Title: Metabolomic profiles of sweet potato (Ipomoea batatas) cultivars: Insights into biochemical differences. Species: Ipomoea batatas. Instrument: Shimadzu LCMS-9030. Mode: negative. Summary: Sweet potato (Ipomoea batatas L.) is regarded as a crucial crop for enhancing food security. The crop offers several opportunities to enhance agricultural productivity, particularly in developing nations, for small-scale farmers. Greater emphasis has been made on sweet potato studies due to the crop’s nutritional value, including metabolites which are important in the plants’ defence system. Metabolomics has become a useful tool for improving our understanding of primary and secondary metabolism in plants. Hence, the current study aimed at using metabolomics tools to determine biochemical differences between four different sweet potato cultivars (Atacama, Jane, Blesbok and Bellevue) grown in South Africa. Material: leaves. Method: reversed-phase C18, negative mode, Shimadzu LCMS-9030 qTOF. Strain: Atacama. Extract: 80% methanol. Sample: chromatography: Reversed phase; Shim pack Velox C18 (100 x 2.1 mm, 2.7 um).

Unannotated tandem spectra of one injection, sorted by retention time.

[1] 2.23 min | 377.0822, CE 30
134.9917 : 34%;
135.0448 : 100%;
177.0187 : 39%;
179.0325 : 37%

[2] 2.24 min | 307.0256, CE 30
213.0193 : 100%

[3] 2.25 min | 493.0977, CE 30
299.0182 : 100%

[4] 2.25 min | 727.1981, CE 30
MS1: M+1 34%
175.0227 : 46%;
199.0254 : 58%;
709.1802 : 100%

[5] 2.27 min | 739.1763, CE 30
207.0515 : 100%

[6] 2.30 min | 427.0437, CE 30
179.0358 : 87%;
207.0531 : 100%;
391.0638 : 99%

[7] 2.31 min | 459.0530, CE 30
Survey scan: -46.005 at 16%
207.0523 : 68%;
391.0656 : 100%

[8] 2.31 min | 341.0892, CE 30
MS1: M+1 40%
135.0446 : 100%;
161.0246 : 26%;
179.0351 : 20%

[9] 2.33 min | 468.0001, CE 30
234.9697 : 100%

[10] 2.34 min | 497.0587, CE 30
479.0523 : 100%

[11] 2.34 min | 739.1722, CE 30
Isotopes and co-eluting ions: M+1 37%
207.0509 : 100%;
471.0361 : 7%

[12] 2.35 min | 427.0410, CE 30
201.0163 : 56%;
207.0512 : 100%;
391.0660 : 68%

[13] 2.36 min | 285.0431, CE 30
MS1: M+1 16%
119.0499 : 100%;
120.9957 : 24%

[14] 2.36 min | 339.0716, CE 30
177.0189 : 100%

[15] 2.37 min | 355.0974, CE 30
175.0477 : 100%

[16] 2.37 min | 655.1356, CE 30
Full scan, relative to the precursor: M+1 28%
120.9962 : 36%;
207.0502 : 100%

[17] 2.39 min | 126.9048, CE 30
126.9053 : 100%

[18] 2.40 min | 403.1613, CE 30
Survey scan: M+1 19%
221.9547 : 25%;
403.1613 : 100%

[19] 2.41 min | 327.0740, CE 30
135.0429 : 100%

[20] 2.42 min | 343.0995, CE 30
109.0666 : 100%

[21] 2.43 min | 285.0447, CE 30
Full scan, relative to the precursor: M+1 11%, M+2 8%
119.0499 : 100%;
120.9970 : 15%

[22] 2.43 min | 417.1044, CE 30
152.0105 : 100%

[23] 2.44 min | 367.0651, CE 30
137.0248 : 100%

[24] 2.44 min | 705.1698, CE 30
513.1051 : 100%

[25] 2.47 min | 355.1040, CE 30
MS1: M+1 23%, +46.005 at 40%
134.0375 : 100%;
172.7330 : 29%

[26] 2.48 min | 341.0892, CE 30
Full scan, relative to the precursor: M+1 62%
135.0444 : 100%;
161.0240 : 26%

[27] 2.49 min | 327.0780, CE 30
135.0470 : 100%

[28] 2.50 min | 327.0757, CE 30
135.0461 : 98%;
165.0412 : 100%;
179.0325 : 98%

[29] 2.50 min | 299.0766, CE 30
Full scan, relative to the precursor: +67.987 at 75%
137.0230 : 100%

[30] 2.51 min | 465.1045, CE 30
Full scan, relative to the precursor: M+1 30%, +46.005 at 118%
229.6438 : 100%

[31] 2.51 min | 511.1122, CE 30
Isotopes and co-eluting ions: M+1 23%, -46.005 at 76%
299.0211 : 100%

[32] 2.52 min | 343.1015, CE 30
181.0505 : 100%

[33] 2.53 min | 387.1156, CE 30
135.0441 : 100%;
148.0760 : 32%;
215.0507 : 47%

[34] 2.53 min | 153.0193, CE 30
102.4791 : 100%

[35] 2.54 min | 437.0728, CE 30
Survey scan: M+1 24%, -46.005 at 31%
134.0325 : 15%;
179.0380 : 21%;
201.0149 : 33%;
391.0648 : 100%

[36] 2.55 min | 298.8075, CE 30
126.9057 : 100%

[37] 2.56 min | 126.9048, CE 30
126.9043 : 100%

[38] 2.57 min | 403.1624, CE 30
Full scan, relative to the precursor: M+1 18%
149.0951 : 97%;
161.0968 : 78%;
179.1059 : 100%

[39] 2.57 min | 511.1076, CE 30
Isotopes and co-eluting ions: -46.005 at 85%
299.0198 : 100%;
331.0407 : 99%

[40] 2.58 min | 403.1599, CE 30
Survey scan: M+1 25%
161.0991 : 100%

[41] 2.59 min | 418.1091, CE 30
152.0120 : 100%

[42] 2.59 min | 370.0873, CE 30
207.0543 : 100%

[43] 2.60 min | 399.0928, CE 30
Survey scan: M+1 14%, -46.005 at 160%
135.0466 : 100%

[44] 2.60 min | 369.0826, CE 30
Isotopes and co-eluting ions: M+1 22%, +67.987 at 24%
207.0511 : 100%

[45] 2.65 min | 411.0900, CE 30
203.7547 : 100%

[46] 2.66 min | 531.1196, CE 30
147.6137 : 100%

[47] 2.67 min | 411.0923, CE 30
203.0329 : 100%

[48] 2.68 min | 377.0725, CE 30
161.0243 : 100%

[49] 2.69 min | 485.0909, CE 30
152.0100 : 75%;
417.0989 : 100%

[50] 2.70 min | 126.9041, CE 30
126.9043 : 100%

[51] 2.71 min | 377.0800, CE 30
135.0434 : 53%;
179.0363 : 100%;
296.0533 : 25%

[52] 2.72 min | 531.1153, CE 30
229.0120 : 100%

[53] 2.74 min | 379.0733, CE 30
181.0505 : 100%

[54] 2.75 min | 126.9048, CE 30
126.9040 : 100%

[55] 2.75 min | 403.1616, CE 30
149.0956 : 100%

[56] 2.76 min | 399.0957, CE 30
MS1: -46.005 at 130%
135.0442 : 100%

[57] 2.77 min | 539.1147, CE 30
383.0988 : 100%

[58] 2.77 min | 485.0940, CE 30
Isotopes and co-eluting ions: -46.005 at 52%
417.1047 : 100%

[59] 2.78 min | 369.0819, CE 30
207.0509 : 100%

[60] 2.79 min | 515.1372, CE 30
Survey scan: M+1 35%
191.0562 : 69%;
323.0789 : 100%

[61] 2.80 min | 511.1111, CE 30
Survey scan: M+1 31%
331.0505 : 100%

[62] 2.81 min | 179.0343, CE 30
134.0360 : 81%;
135.0448 : 100%

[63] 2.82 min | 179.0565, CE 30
134.0367 : 65%;
135.0458 : 100%

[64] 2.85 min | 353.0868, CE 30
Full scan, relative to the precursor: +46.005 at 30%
135.0435 : 42%;
171.3580 : 13%;
191.0545 : 100%

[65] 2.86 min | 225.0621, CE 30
141.2102 : 100%

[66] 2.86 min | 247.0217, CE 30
134.0375 : 28%;
135.0450 : 100%

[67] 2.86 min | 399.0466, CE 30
201.0184 : 100%

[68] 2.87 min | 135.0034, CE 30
134.0367 : 100%

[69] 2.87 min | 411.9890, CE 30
189.9733 : 35%;
313.2871 : 23%;
324.0097 : 100%;
366.9869 : 23%

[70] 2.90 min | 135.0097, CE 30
134.0350 : 100%;
135.0463 : 63%

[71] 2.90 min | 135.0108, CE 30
134.0376 : 100%;
135.0444 : 37%

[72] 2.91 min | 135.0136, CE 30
134.0355 : 100%;
135.0464 : 59%

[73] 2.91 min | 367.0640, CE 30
279.0847 : 100%;
323.0726 : 37%;
367.0640 : 23%

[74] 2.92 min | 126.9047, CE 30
126.9045 : 100%

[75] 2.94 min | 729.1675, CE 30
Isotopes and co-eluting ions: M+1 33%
375.0708 : 100%

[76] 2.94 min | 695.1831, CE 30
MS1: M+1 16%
191.0557 : 100%

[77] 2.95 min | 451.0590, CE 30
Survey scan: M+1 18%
191.0569 : 100%

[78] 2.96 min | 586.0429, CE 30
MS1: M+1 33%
291.9675 : 64%;
292.9769 : 44%;
401.9016 : 12%;
411.9920 : 56%;
424.0097 : 100%;
540.0393 : 55%

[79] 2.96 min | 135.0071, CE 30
134.0372 : 100%;
135.0451 : 71%

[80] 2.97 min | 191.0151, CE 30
109.0282 : 100%

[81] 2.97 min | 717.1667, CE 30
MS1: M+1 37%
375.0699 : 100%

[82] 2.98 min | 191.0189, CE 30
108.0212 : 100%;
109.0289 : 69%

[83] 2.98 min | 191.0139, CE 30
108.0210 : 100%;
109.0291 : 59%

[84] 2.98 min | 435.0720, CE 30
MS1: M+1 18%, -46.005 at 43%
173.0443 : 15%;
191.0559 : 100%

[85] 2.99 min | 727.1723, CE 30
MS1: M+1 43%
191.0556 : 100%;
353.0876 : 39%

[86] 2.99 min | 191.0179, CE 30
108.0221 : 100%

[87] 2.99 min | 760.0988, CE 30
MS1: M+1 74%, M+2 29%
406.0113 : 23%;
407.0070 : 76%;
408.0128 : 43%;
553.0613 : 59%;
598.0608 : 100%;
760.1002 : 97%

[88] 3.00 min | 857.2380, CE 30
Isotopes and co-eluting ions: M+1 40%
191.0566 : 38%;
341.0875 : 37%;
353.0901 : 44%;
383.0982 : 100%

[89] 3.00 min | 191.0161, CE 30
108.0207 : 78%;
109.0286 : 100%;
172.1395 : 41%

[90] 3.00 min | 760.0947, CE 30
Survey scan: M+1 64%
362.0151 : 18%;
407.0088 : 100%;
408.0120 : 46%;
553.0631 : 55%;
598.0613 : 65%;
760.0927 : 40%

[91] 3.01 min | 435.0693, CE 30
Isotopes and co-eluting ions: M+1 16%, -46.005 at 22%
173.0446 : 13%;
179.0361 : 8%;
191.0559 : 100%

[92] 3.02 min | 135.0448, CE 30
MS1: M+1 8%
134.0360 : 100%;
135.0441 : 50%

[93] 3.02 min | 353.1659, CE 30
111.0448 : 2%;
127.0396 : 4%;
135.0447 : 15%;
161.0240 : 2%;
173.0454 : 9%;
179.0343 : 4%;
191.0560 : 100%

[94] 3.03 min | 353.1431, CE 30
127.0394 : 4%;
135.0448 : 14%;
161.0242 : 3%;
173.0453 : 8%;
179.0344 : 4%;
191.0560 : 100%

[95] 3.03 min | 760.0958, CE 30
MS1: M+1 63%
407.0076 : 100%;
408.0127 : 39%;
408.0876 : 6%;
408.1307 : 11%;
436.0327 : 11%;
553.0659 : 17%;
598.0643 : 65%;
760.0980 : 37%

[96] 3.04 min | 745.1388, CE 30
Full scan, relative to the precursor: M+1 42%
191.0579 : 15%;
353.0913 : 12%;
375.0724 : 10%;
391.0437 : 100%

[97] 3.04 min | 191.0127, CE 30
108.0203 : 31%;
109.0283 : 100%

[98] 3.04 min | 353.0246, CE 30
127.0398 : 4%;
135.0447 : 15%;
161.0240 : 2%;
173.0453 : 8%;
179.0346 : 5%;
191.0560 : 100%

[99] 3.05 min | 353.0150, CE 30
127.0399 : 4%;
135.0448 : 14%;
161.0244 : 2%;
173.0454 : 9%;
179.0347 : 4%;
191.0560 : 100%

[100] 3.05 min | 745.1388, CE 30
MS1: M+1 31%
173.0454 : 8%;
191.0583 : 7%;
375.0685 : 10%;
391.0435 : 100%

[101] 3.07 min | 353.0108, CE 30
127.0396 : 4%;
135.0448 : 15%;
161.0238 : 2%;
173.0453 : 10%;
179.0348 : 5%;
191.0560 : 100%

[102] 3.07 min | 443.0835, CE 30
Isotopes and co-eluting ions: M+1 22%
173.0462 : 35%;
191.0541 : 100%

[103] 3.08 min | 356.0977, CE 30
191.0569 : 43%;
192.0609 : 60%;
193.0610 : 87%;
194.0633 : 100%

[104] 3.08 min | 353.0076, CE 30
111.0446 : 2%;
127.0397 : 4%;
135.0447 : 15%;
161.0242 : 2%;
173.0453 : 9%;
179.0347 : 5%;
191.0560 : 100%

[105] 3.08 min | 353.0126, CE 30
127.0396 : 4%;
135.0447 : 14%;
161.0241 : 2%;
173.0453 : 8%;
179.0347 : 5%;
191.0559 : 100%

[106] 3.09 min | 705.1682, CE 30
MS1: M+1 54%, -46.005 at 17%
173.0451 : 72%;
177.0181 : 42%;
191.0549 : 51%;
215.0579 : 47%;
351.0759 : 100%

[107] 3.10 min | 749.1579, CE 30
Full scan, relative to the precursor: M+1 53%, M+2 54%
375.0719 : 100%

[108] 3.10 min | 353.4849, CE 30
127.0396 : 4%;
135.0448 : 15%;
161.0243 : 2%;
173.0453 : 8%;
179.0347 : 5%;
191.0560 : 100%;
192.0594 : 6%

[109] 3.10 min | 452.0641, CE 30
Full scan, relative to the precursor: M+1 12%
191.0547 : 100%;
192.0594 : 100%

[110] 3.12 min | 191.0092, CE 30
108.0208 : 71%;
109.0284 : 100%;
127.0402 : 74%

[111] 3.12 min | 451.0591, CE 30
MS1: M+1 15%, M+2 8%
173.0453 : 5%;
191.0559 : 100%

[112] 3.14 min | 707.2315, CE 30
135.0449 : 2%;
173.0453 : 19%;
179.0346 : 13%;
191.0560 : 100%;
353.0881 : 41%

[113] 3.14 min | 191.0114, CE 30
108.0210 : 57%;
109.0294 : 100%;
127.0403 : 50%

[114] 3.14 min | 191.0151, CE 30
109.0294 : 82%;
111.0079 : 33%;
111.0455 : 47%;
127.0403 : 100%

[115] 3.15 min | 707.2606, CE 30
135.0448 : 2%;
173.0453 : 19%;
179.0349 : 14%;
191.0561 : 100%;
353.0884 : 40%

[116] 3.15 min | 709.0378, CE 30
173.0453 : 21%;
174.0483 : 6%;
179.0348 : 12%;
180.0384 : 4%;
191.0561 : 100%;
192.0592 : 33%;
193.0608 : 21%;
353.0884 : 26%;
354.0921 : 26%;
355.0930 : 28%

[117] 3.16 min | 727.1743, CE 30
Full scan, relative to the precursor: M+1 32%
173.0453 : 3%;
179.0352 : 4%;
191.0560 : 100%;
353.0890 : 39%;
375.0681 : 4%

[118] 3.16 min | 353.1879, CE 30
127.0397 : 4%;
135.0449 : 15%;
161.0243 : 3%;
173.0453 : 9%;
179.0350 : 5%;
191.0560 : 100%
